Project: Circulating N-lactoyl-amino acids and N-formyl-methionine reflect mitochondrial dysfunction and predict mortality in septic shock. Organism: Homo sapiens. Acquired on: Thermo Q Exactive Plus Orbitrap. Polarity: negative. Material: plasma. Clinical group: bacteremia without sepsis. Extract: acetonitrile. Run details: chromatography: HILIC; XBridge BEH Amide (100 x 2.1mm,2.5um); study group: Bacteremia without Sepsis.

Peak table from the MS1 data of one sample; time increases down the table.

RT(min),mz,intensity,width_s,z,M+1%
2.14,343.086,7.9e4,21,-,-
2.14,211.047,6.8e4,14,-,-
2.14,861.550,6.1e4,10,-,-
2.14,391.026,6.0e4,10,-,-
2.14,139.040,6.0e4,17,-,-
2.14,176.850,5.9e4,12,-,-
2.14,413.054,5.2e4,16,-,-
2.14,169.850,5.0e4,16,-,-
2.14,411.056,5.0e4,14,-,-
2.14,162.920,4.5e4,14,-,-
2.14,189.982,4.3e4,14,-,-
2.14,415.054,4.0e4,17,-,-
2.14,290.030,3.5e4,7,-,-
2.14,224.963,3.4e4,7,-,-
2.14,255.965,3.3e4,9,-,-
2.16,181.928,7.5e4,12,-,-
2.16,447.206,6.3e4,23,-,-
2.16,179.930,6.3e4,12,-,-
2.16,175.872,6.3e4,9,-,-
2.16,118.911,6.2e4,17,-,-
2.16,179.868,5.9e4,9,-,-
2.16,393.024,5.7e4,10,-,-
2.16,117.046,5.7e4,20,-,-
2.16,286.731,5.6e4,10,-,-
2.16,228.954,5.2e4,11,-,-
2.16,330.035,4.8e4,14,-,-
2.16,226.956,4.6e4,11,-,-
2.16,417.052,4.2e4,16,-,-
2.16,604.281,4.2e4,11,-,-
2.16,678.157,4.0e4,10,-,-
2.18,574.252,2.3e5,14,1,29
2.18,80.941,8.3e4,12,-,-
2.18,577.254,6.6e4,14,-,-
2.18,160.922,4.0e4,16,-,-
2.18,190.946,3.4e4,12,-,-
2.18,167.852,3.2e4,12,-,-
2.20,199.134,7.4e4,19,-,-
2.20,80.919,7.3e4,14,-,-
2.20,284.733,7.1e4,10,-,-
2.20,257.078,6.3e4,12,-,-
2.20,579.250,5.6e4,29,-,-
2.20,833.519,3.9e4,11,-,-
2.20,286.740,3.5e4,12,-,-
2.22,211.073,4.3e5,11,-,-
2.22,230.978,1.5e5,10,-,-
2.22,232.976,1.4e5,10,-,-
2.22,583.381,8.5e4,30,-,-
2.22,120.909,7.4e4,17,-,-
2.22,159.041,7.3e4,11,-,-
2.22,202.933,3.8e4,7,-,-
2.22,194.057,3.3e4,15,-,-
2.22,602.285,3.3e4,11,-,-
2.24,388.982,2.4e5,10,1,21
2.24,255.125,1.9e5,31,-,-
2.24,392.995,1.2e5,10,-,-
2.24,204.931,4.0e4,6,-,-
2.24,91.056,4.0e4,14,-,-
2.26,129.019,6.5e5,4,-,-
2.26,449.255,4.9e5,28,-,-
2.26,111.020,3.5e5,11,-,-
2.26,580.363,2.2e5,30,-,-
2.26,390.997,1.3e5,11,-,-
2.26,105.038,6.3e4,22,-,-
2.26,565.363,6.2e4,25,-,-
2.26,136.878,6.0e4,21,-,-
2.26,147.066,5.6e4,16,-,-
2.26,510.253,5.4e4,15,-,-
2.26,78.922,4.7e4,10,-,-
2.26,563.347,4.2e4,25,-,-
2.26,197.057,3.1e4,9,-,-
2.28,165.894,1.7e5,7,-,-
2.28,319.005,1.6e5,10,-,-
2.28,113.036,1.5e5,12,-,-
2.28,321.003,1.5e5,10,-,-
2.28,163.897,1.5e5,7,-,-
2.28,318.017,1.2e5,7,-,-
2.28,316.019,1.2e5,7,-,-
2.28,115.015,1.2e5,11,-,-
2.28,106.044,8.4e4,16,-,-
2.28,138.876,7.6e4,11,-,-
2.28,281.033,7.2e4,7,-,-
2.28,561.331,6.1e4,24,-,-
2.30,134.895,2.3e5,11,-,-
2.30,174.044,7.6e4,29,-,-
2.30,136.892,6.7e4,10,-,-
2.30,279.035,6.5e4,9,-,-
2.32,578.347,3.0e5,27,1,33
2.32,183.028,1.4e5,15,-,-
2.32,124.040,9.1e4,20,-,-
2.32,596.357,7.3e4,11,1,36
2.32,139.051,6.0e4,14,-,-
2.32,218.046,4.8e4,21,-,-
2.32,225.038,4.7e4,11,-,-
2.32,409.236,4.2e4,15,-,-
2.34,130.066,7.9e5,16,-,-
2.34,537.331,4.0e5,25,1,26
2.34,556.326,2.1e5,13,-,-
2.34,167.083,1.9e5,15,-,-
2.34,578.246,1.6e5,30,-,-
2.34,480.310,1.5e5,24,-,-
2.34,524.279,1.3e5,22,1,26
2.34,167.046,1.0e5,13,-,-
2.34,265.066,9.3e4,15,-,-
2.34,259.130,8.3e4,11,-,-
2.34,530.302,8.0e4,11,1,23
2.34,540.331,6.3e4,26,-,-
2.34,552.331,5.9e4,26,1,34
2.34,101.028,5.7e4,15,-,-
2.34,183.139,4.7e4,30,-,-
2.34,101.027,4.7e4,15,-,-
2.34,223.134,4.6e4,20,-,-
2.34,237.125,3.5e4,10,-,-
2.37,180.013,5.1e5,16,1,9
2.37,85.030,4.6e5,14,1,6
2.37,199.109,3.6e5,11,1,10
2.37,275.056,1.7e5,10,-,-
2.37,239.079,1.0e5,11,-,-
2.37,235.086,8.3e4,10,-,-
2.37,277.053,5.0e4,10,-,-
2.37,216.124,4.8e4,30,-,-
2.37,302.074,4.1e4,9,-,-
2.37,181.020,3.6e4,19,-,-
2.37,286.070,3.3e4,15,-,-
2.39,309.055,3.9e5,19,1,15
2.39,173.046,1.6e5,23,-,-
2.39,226.049,8.0e4,14,1,26
2.39,205.010,4.7e4,14,-,-
2.39,501.282,3.6e4,21,-,-
2.39,262.025,3.4e4,10,-,-
2.41,85.066,4.8e4,20,-,-
2.41,526.315,4.3e4,24,-,-
2.41,289.045,4.0e4,8,-,-
2.43,113.025,5.4e5,10,-,-
2.43,146.966,1.7e5,10,-,-
2.43,169.124,1.4e5,23,-,-
2.43,478.295,8.6e4,24,1,27
2.43,110.036,6.7e4,20,-,-
2.43,119.947,5.7e4,8,-,-
2.43,181.054,4.8e4,9,-,-
2.43,260.064,4.1e4,9,-,-
2.45,156.991,2.8e5,101,-,-
2.45,116.973,6.2e4,10,-,-
2.45,92.928,4.6e4,8,-,-
2.45,168.042,3.7e4,10,-,-
2.45,101.981,3.6e4,8,-,-
2.49,476.279,2.2e5,23,1,28
2.49,96.970,1.7e5,6,-,-
2.49,263.044,1.5e5,8,-,-
2.49,100.986,6.6e4,25,-,-
2.49,98.967,6.3e4,4,-,-
2.49,182.989,5.0e4,16,-,-
2.49,142.996,4.2e4,5,-,-
2.49,293.034,3.4e4,17,-,-
2.52,249.063,7.4e4,14,-,-
2.52,153.019,7.2e4,23,-,-
2.52,194.906,5.0e4,43,-,-
2.52,188.939,4.5e4,14,-,-
2.52,204.913,4.2e4,11,-,-
2.54,145.051,4.8e5,10,-,-
2.54,258.044,3.2e5,11,1,10
2.54,99.007,2.4e5,19,-,-
2.54,452.279,2.0e5,22,1,26
2.54,145.014,2.0e5,18,-,-
2.54,175.098,1.6e5,9,-,-
2.54,255.631,1.6e5,11,2,31
2.54,167.035,1.4e5,20,-,-
2.54,125.024,1.3e5,18,-,-
2.54,181.051,1.2e5,28,-,-
2.54,254.961,9.0e4,10,-,-
2.54,134.973,8.7e4,13,-,-
2.54,469.227,8.5e4,11,-,-
2.54,427.180,7.0e4,10,-,-
2.54,143.083,6.1e4,9,-,-
2.54,128.072,5.6e4,16,-,-
2.54,168.067,5.5e4,15,-,-
2.54,163.044,5.4e4,10,-,-
2.54,203.129,5.4e4,14,-,-
2.54,127.004,4.5e4,16,-,-
2.54,175.985,4.2e4,6,-,-
2.54,153.056,4.2e4,12,-,-
2.54,118.927,4.1e4,20,-,-
2.54,337.120,3.9e4,19,-,-
2.54,198.992,3.4e4,15,-,-
2.56,213.086,6.1e5,8,2,25
2.56,165.056,4.3e5,13,1,9
2.56,287.612,3.3e5,9,2,26
2.56,227.068,1.7e5,9,-,-
2.56,311.071,1.6e5,30,-,-
2.56,174.955,1.5e5,10,-,-
2.56,199.098,1.5e5,10,-,-
2.56,71.050,1.4e5,31,-,-
2.56,97.030,1.3e5,15,-,-
2.56,513.275,1.3e5,10,2,65
2.56,145.087,1.3e5,47,-,-
2.56,184.000,1.1e5,10,-,-
2.56,230.103,9.7e4,14,-,-
2.56,138.986,9.7e4,13,-,-
2.56,199.007,8.6e4,14,-,-
2.56,197.093,8.5e4,13,-,-
2.56,341.124,7.3e4,10,-,-
